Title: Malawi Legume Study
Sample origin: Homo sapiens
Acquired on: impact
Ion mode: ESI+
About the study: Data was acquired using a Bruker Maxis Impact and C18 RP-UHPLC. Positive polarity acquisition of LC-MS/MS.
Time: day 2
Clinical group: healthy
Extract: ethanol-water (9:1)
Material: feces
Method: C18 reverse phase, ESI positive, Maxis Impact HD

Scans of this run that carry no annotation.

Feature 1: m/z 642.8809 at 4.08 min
642.883 20
254.147 18
221.143 72
188.108 26
177.114 70
166.092 33
144.078 25
133.090 79
102.069 37
89.062 100

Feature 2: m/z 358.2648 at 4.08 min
358.262 100
344.900 6
281.202 6
270.039 6
251.147 5
250.139 5
224.122 5
155.139 7
137.134 17
81.071 14

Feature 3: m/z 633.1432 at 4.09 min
461.332 19
221.141 20
177.115 58
146.094 19
133.088 100
124.084 19
102.070 22
89.062 57
87.046 24
80.056 17

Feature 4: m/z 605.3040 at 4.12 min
605.308 24
603.283 12
480.216 7
357.145 10
291.174 34
289.160 23
273.164 10
167.091 7
166.088 100
148.078 51

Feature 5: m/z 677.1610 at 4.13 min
221.141 69
199.128 24
190.122 25
177.115 74
155.102 33
133.088 98
124.082 36
102.069 34
89.060 100
87.045 36

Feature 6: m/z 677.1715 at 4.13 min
221.143 46
199.128 24
177.115 77
155.100 48
146.096 22
133.088 100
124.083 32
102.068 32
89.061 100
87.046 20

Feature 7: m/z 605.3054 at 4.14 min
605.302 25
603.280 23
431.281 9
357.141 14
291.174 23
289.158 15
273.161 10
180.105 10
166.089 100
148.077 36

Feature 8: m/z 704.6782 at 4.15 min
232.134 26
221.144 40
199.127 27
188.106 20
177.115 65
166.092 19
144.080 25
133.088 100
124.083 21
89.061 65

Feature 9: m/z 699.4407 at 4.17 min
243.152 16
221.140 35
177.114 69
155.104 17
146.097 18
133.088 100
131.072 16
124.080 28
89.061 87
87.045 26

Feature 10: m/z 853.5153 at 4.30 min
243.150 23
221.137 30
199.125 19
177.112 71
175.096 21
166.089 18
146.094 25
144.076 19
133.085 100
89.059 90

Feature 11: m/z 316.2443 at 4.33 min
316.245 100
314.233 2
269.069 2
258.178 2
257.174 13
187.072 2
150.060 2
149.059 13
144.100 4
85.028 28

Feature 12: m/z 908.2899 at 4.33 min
905.777 12
265.165 15
243.151 10
221.137 27
177.112 49
161.115 12
133.085 100
124.080 15
89.059 73
87.042 16

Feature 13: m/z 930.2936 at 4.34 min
928.785 14
928.061 14
265.162 25
243.143 16
221.136 47
177.109 48
133.083 100
124.082 14
89.058 78
87.040 16

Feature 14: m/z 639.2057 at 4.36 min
221.133 27
177.107 60
168.103 17
155.095 19
146.091 30
133.083 100
124.078 42
102.065 33
89.057 91
80.053 23

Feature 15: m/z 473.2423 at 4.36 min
375.278 13
358.274 26
357.269 100
275.191 9
177.109 9
149.128 7
146.091 15
133.085 21
124.079 8
89.058 31

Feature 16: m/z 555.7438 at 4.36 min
221.132 20
177.108 62
155.096 23
146.090 34
133.083 100
124.078 54
102.065 46
89.057 92
87.042 20
80.053 27

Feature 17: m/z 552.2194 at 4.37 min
529.202 31
221.133 23
177.108 53
155.096 22
146.091 42
133.084 100
124.078 57
102.065 43
89.058 82
80.053 26

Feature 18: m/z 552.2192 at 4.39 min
529.205 83
493.186 30
413.231 44
177.111 53
146.092 34
133.084 78
124.079 45
102.066 34
89.058 100
80.054 32

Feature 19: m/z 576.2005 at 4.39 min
221.133 18
199.122 22
177.110 63
146.092 38
133.084 100
124.079 59
102.066 42
89.058 82
87.042 17
80.054 31

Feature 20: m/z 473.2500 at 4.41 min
375.282 11
358.275 19
357.274 100
275.197 13
247.170 5
201.161 4
175.148 9
161.131 8
133.086 5
121.101 4

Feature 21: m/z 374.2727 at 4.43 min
358.280 19
357.270 84
355.258 100
337.246 18
173.131 16
161.131 30
159.114 22
147.114 17
145.100 19
107.084 20

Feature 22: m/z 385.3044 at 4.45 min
385.305 100
367.295 8
349.274 8
323.276 7
163.151 7
159.114 7
147.116 8
145.105 8
131.085 8
129.087 7

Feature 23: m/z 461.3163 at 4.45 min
461.318 100
459.312 5
458.807 8
458.299 4
456.897 4
330.919 4
257.167 5
211.129 4
146.095 4
117.044 4

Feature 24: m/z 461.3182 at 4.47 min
461.320 100
459.174 6
458.804 7
445.113 8
409.279 6
273.035 6
191.137 6
189.090 7
180.089 6
120.078 8

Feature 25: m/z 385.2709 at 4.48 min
383.322 35
383.263 25
371.246 37
163.149 100
160.124 25
123.113 44
121.099 69
107.084 38
95.083 59
85.028 53

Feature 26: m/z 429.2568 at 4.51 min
429.257 100
373.272 7
356.260 5
355.261 11
330.699 4
297.157 4
265.170 5
259.159 4
253.197 4
170.063 4

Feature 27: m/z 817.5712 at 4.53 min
817.571 16
799.560 5
374.272 15
373.269 51
357.264 4
356.262 26
355.259 100
337.247 5
245.151 4
213.162 5

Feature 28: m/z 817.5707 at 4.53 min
817.571 32
800.566 5
799.560 10
391.279 7
374.272 19
373.269 75
356.262 25
355.259 100
337.249 4
245.150 4

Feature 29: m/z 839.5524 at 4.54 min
839.552 23
632.405 4
465.245 3
449.281 6
433.277 4
432.275 24
431.271 100
373.269 4
356.261 5
355.258 10

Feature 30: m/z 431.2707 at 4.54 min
431.271 100
429.222 3
419.760 1
413.294 1
412.218 3
411.216 4
410.753 2
393.209 1
356.261 8
355.257 12

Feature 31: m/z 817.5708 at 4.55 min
817.570 38
800.564 6
799.562 11
391.279 8
374.273 21
373.268 77
356.262 25
355.259 100
337.248 5
213.161 4

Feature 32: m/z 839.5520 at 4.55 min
839.554 21
632.404 3
449.283 7
433.277 4
432.275 25
431.271 100
374.272 2
373.269 4
356.262 7
355.257 10

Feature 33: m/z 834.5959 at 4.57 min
818.568 12
817.570 18
432.269 9
431.269 100
427.314 16
426.311 22
374.270 12
373.270 30
356.263 14
355.259 59

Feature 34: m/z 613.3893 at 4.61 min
611.280 22
511.189 15
413.231 15
401.334 40
384.331 37
383.327 100
365.316 38
311.138 30
215.173 13
133.085 14

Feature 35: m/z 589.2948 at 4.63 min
589.299 16
466.228 32
344.165 14
343.163 29
303.165 32
302.153 21
301.151 100
181.103 9
180.100 75
133.085 8

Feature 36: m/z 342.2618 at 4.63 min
340.217 14
326.173 9
323.980 9
257.136 10
240.229 100
199.165 16
135.114 9
95.017 13
86.029 13
85.026 62

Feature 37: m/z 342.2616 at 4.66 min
342.260 100
301.136 13
280.158 16
240.230 64
233.230 12
216.076 11
180.099 14
163.150 16
95.081 9
85.028 59

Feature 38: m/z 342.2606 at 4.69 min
342.258 100
339.230 13
325.243 14
285.200 8
284.199 16
283.187 14
240.231 35
162.114 9
85.027 45
77.006 9

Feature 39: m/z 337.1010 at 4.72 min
337.098 100
335.214 6
331.214 7
329.171 7
308.732 8
238.946 6
180.103 8
180.084 7
124.075 8
121.065 7

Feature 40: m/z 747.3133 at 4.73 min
703.332 10
651.354 9
585.263 23
461.183 52
300.142 23
299.135 100
283.116 11
265.139 9
142.937 9
133.084 9

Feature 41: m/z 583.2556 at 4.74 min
583.248 100
515.030 15
499.199 14
297.118 38
285.124 12
199.028 21
155.099 12
133.087 19
117.998 18
89.057 22

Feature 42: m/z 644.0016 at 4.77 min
644.002 100
640.990 12
324.179 9
299.138 17
221.134 14
215.140 10
210.124 11
133.089 23
124.081 13
89.058 17

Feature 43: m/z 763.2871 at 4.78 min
477.171 27
476.138 16
475.171 92
465.216 17
464.205 17
300.139 19
299.136 100
297.120 38
241.130 14
180.100 24

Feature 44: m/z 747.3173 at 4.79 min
586.273 7
585.261 10
462.193 12
461.189 48
301.146 4
300.141 19
300.115 5
299.137 100
271.139 7
239.123 5

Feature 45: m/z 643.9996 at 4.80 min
643.999 100
636.205 13
630.662 10
563.904 11
492.135 11
488.132 11
249.786 11
187.107 10
102.072 13
80.948 10

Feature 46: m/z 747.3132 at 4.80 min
585.269 9
463.189 4
462.196 18
461.187 51
300.140 27
299.136 100
271.146 7
212.129 3
211.126 3
133.081 4

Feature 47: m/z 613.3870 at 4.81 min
541.344 10
511.198 18
493.175 9
413.238 13
401.342 10
384.329 27
383.326 100
365.316 32
203.178 9
141.017 18

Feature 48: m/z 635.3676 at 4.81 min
635.367 100
574.039 12
460.348 17
459.338 99
425.152 16
335.169 12
256.970 12
199.021 18
184.001 11
133.089 17

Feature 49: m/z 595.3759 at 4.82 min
559.350 28
539.237 13
401.341 27
384.329 56
383.324 100
365.319 56
180.103 16
141.015 18
133.086 16
127.110 25

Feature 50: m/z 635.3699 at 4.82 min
635.367 100
633.851 11
564.562 10
463.287 10
460.345 20
459.341 75
459.303 10
387.103 10
346.144 11
258.980 11

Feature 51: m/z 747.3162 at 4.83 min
747.310 14
586.283 6
585.263 12
462.191 13
461.189 45
443.178 7
300.140 18
299.137 100
242.039 6
241.136 6

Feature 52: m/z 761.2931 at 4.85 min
759.275 21
476.169 20
475.165 93
464.212 14
300.141 30
299.135 100
297.118 14
271.141 11
241.129 12
180.101 20

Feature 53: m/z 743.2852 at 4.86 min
743.290 79
461.189 17
461.034 15
458.165 28
457.153 60
415.143 12
299.138 100
269.127 13
253.132 19
177.112 12

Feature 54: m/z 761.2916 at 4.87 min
477.162 9
476.168 22
476.130 8
475.166 86
300.138 26
299.137 100
297.122 19
271.141 25
242.146 8
241.132 28

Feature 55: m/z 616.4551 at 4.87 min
558.011 32
540.005 75
395.222 38
393.966 42
383.323 100
365.321 31
289.945 48
247.930 43
245.934 44
141.021 28

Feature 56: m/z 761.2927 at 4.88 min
761.286 13
476.167 12
475.164 85
301.145 10
300.142 11
299.136 100
297.120 12
241.131 15
239.114 11
225.099 12

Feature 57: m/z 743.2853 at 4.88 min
743.288 50
461.186 19
458.162 13
457.156 71
300.148 26
299.136 100
281.129 18
241.130 15
239.121 10
212.131 9

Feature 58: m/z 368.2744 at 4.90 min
368.274 100
366.245 6
323.912 6
321.259 6
244.139 6
147.116 6
144.101 8
123.118 10
85.027 31
81.069 6

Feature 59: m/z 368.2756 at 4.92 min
368.278 100
366.266 7
339.138 6
310.210 5
277.003 5
261.195 5
207.173 6
147.117 5
86.030 9
85.027 21

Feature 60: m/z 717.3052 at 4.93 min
585.262 10
431.172 15
300.134 27
299.133 100
297.122 8
271.146 11
245.088 8
211.121 14
180.102 8
177.163 9

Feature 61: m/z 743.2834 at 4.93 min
743.282 15
462.192 13
461.188 41
457.156 24
429.161 5
300.139 11
299.137 100
271.140 6
241.131 7
239.114 10

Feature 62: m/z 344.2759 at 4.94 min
344.276 100
342.265 6
307.254 2
285.204 3
283.168 2
250.178 2
183.174 2
144.105 4
86.028 2
85.027 19

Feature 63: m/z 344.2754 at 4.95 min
344.275 100
342.263 3
338.806 1
335.129 2
288.024 1
285.202 8
265.209 1
144.099 1
137.034 2
85.028 32

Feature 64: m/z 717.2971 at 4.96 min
626.352 6
431.175 17
301.155 10
300.137 22
299.139 100
298.270 6
274.991 10
271.140 8
240.116 9
177.110 8

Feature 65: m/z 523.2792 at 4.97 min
523.281 100
465.211 21
464.206 74
444.241 6
416.984 8
380.190 15
341.314 9
215.004 7
177.066 7
88.036 8

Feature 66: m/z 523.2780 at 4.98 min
523.281 83
466.198 9
465.206 30
464.204 100
380.190 17
350.747 7
341.307 8
339.284 6
133.086 6
122.058 6

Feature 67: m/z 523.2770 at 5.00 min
523.275 100
521.267 10
520.399 8
466.199 9
465.212 30
464.206 96
380.185 13
362.171 16
236.035 7
188.100 10

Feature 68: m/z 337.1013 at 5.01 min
337.101 100
335.219 13
335.138 4
333.217 4
327.059 4
308.178 5
303.032 3
155.100 4
154.941 3
146.995 3

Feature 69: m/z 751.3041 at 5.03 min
665.235 4
548.208 5
439.192 6
438.197 21
437.189 100
437.123 4
337.104 6
299.137 15
136.078 5
135.005 5

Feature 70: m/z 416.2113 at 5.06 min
416.209 3
288.155 1
147.067 2
135.079 16
129.054 1
120.088 15
119.085 100
118.079 2
107.085 4
91.053 2

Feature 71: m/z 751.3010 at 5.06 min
641.479 5
464.207 7
461.189 6
439.201 5
438.195 47
437.190 100
337.094 6
300.134 6
299.132 13
75.060 5

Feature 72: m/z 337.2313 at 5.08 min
337.234 100
335.210 54
328.181 35
317.296 38
294.134 48
293.108 39
271.177 46
265.135 37
247.090 37
219.019 38

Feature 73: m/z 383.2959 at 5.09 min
383.298 88
347.285 30
317.102 43
299.138 100
264.141 32
227.112 46
223.944 30
109.099 32
97.029 30
85.026 59

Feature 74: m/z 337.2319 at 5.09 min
337.235 100
279.140 35
265.047 73
213.128 40
199.016 37
169.009 33
146.105 31
114.059 38
91.054 40
84.956 35

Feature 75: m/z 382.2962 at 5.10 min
365.308 34
363.148 33
300.142 50
299.140 100
293.138 65
284.135 62
275.125 34
171.115 39
109.105 35
85.028 75

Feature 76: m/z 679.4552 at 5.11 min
679.453 100
578.583 10
538.524 12
469.838 15
341.034 9
335.044 13
326.100 10
325.066 10
304.105 9
177.112 11

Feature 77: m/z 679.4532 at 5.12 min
679.451 100
676.345 5
610.516 5
609.007 5
603.775 6
545.054 5
490.388 4
365.127 5
299.132 7
144.069 4

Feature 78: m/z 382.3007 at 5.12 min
300.138 33
299.140 68
293.138 100
286.182 29
227.115 29
132.010 29
123.115 29
115.041 25
85.027 45
85.012 27

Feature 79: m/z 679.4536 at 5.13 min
679.457 100
661.602 3
619.793 3
556.076 3
347.693 2
341.060 2
284.989 3
248.898 2
235.174 2
144.105 2

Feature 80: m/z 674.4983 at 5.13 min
598.139 53
540.182 94
497.115 66
349.252 53
299.151 52
256.160 64
221.138 72
133.085 62
117.086 100
80.055 52

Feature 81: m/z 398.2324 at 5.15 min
398.231 100
396.222 14
361.108 20
352.228 10
310.174 20
299.137 28
175.144 13
173.129 10
109.043 13
95.085 18

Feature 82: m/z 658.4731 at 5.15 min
557.282 12
483.351 12
465.332 18
373.171 20
291.212 23
272.030 12
233.173 27
188.101 12
175.134 14
117.090 100

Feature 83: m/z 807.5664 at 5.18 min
807.565 7
450.257 7
449.253 22
434.293 10
433.288 32
431.246 9
416.283 31
415.278 100
358.281 12
357.275 49

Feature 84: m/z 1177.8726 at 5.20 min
787.588 5
786.587 21
785.584 40
376.290 3
375.286 12
359.282 4
358.279 24
357.276 100
339.265 4
175.147 2

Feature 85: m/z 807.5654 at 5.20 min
805.523 7
449.253 21
434.296 10
433.289 25
431.241 7
416.282 23
415.278 100
413.229 6
358.279 13
357.275 46

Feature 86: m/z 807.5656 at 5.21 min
807.556 4
805.508 3
449.252 3
434.289 8
433.287 32
433.232 3
416.284 20
415.276 100
358.284 5
357.276 16

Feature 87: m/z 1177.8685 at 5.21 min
787.585 5
786.593 25
785.586 44
783.286 4
749.543 5
376.286 4
375.285 19
359.276 5
358.278 26
357.276 100

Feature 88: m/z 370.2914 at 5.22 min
370.291 100
368.274 49
368.184 13
353.275 8
322.189 11
313.133 9
247.931 15
191.142 8
85.099 11
85.028 32

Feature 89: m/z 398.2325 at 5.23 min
398.232 100
358.275 18
347.204 11
310.179 29
299.136 11
213.160 19
187.150 15
147.081 21
119.081 12
105.066 14

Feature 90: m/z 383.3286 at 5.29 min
383.327 100
381.235 10
365.320 15
201.166 8
143.085 7
135.117 7
133.098 8
127.108 8
119.085 9
95.085 9

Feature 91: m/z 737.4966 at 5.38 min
737.497 100
734.572 8
712.697 8
473.041 8
462.192 8
368.030 10
367.082 8
221.140 9
184.072 11
152.074 9

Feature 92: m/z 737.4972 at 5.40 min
737.491 100
692.712 3
657.360 3
596.460 3
548.310 3
505.388 4
469.075 4
438.476 5
269.082 3
179.105 3

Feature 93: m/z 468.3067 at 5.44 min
415.259 24
323.144 26
322.268 27
285.236 30
284.144 32
281.159 26
184.070 100
156.012 54
122.028 25
104.105 39

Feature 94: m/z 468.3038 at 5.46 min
468.305 100
450.295 17
420.171 11
398.372 8
364.881 8
282.104 10
268.023 8
250.021 7
184.071 82
140.014 11

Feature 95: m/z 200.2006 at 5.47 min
200.199 100
191.099 9
188.098 7
178.084 10
177.018 11
174.974 9
163.147 7
142.122 7
117.954 8
97.022 7

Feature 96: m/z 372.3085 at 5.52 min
372.306 100
370.293 37
370.204 43
360.021 12
358.008 20
336.275 8
313.129 16
268.260 13
123.078 9
85.029 76

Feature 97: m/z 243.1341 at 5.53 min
243.134 100
238.035 7
231.033 7
203.991 7
202.968 7
197.991 8
171.021 7
154.086 7
107.045 7
88.039 10

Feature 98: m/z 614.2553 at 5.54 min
614.257 100
497.936 11
367.081 12
328.120 31
287.146 15
285.129 13
268.111 13
266.127 11
243.130 16
198.090 11

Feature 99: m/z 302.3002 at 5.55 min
300.279 13
284.291 18
283.280 39
282.278 100
264.270 15
253.271 8
252.272 24
211.201 9
95.084 9
83.084 7

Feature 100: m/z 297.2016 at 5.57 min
297.200 100
282.278 35
252.267 5
247.169 4
240.108 4
239.086 4
135.115 5
123.036 3
85.102 6
83.084 6
